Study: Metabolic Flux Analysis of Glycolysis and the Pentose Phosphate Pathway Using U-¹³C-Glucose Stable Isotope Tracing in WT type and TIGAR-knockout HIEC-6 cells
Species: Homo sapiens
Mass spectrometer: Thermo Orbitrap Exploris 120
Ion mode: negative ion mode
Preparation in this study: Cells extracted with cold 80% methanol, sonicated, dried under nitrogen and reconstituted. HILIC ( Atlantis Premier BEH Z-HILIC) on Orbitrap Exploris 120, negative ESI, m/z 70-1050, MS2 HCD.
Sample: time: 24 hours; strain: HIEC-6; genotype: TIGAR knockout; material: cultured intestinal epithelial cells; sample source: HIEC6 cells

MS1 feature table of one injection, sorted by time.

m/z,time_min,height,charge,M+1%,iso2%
298.014,4.76,5.3e5,-,-,-
729.211,4.76,4.1e5,1,62,-
113.072,4.76,3.5e5,-,-,-
728.213,4.76,3.3e5,-,-,-
434.071,4.76,2.5e5,-,-,-
484.097,4.76,1.5e6,-,-,-
657.198,4.76,1.4e6,1,24,40
383.168,4.76,1.4e6,-,-,-
537.190,4.76,8.5e5,1,19,-
128.035,4.76,8.2e5,-,-,-
433.205,4.76,7.7e5,-,-,-
242.115,4.76,7.3e5,-,-,-
757.311,4.76,7.2e5,-,-,-
779.293,4.76,6.0e5,-,-,-
490.122,4.76,4.5e5,1,44,-
457.193,4.76,4.4e5,-,-,-
215.885,4.76,2.9e5,-,-,-
116.072,4.76,2.7e5,-,-,-
132.900,4.76,2.3e5,-,-,-
100.933,4.76,2.3e5,-,-,-
332.019,4.76,2.0e5,-,-,-
94.538,4.76,2.0e5,-,-,-
856.328,4.77,1.0e6,1,37,-
258.109,4.77,8.5e5,-,-,-
763.331,4.77,7.1e5,-,-,-
199.085,4.77,6.7e5,-,-,-
379.149,4.77,5.6e5,-,-,-
466.175,4.77,5.5e5,-,-,-
155.083,4.77,4.7e5,-,-,-
699.243,4.77,3.7e5,-,-,-
606.844,4.77,3.4e5,-,-,-
171.078,4.77,3.1e5,-,-,-
215.883,4.77,3.0e5,-,-,-
385.169,4.77,2.8e5,-,-,-
542.158,4.77,2.0e5,-,-,-
460.155,4.77,1.4e6,1,18,-
862.348,4.77,4.5e5,-,-,-
216.314,4.77,3.5e5,-,-,-
236.013,4.77,3.4e5,-,-,-
511.107,4.77,2.6e5,-,-,-
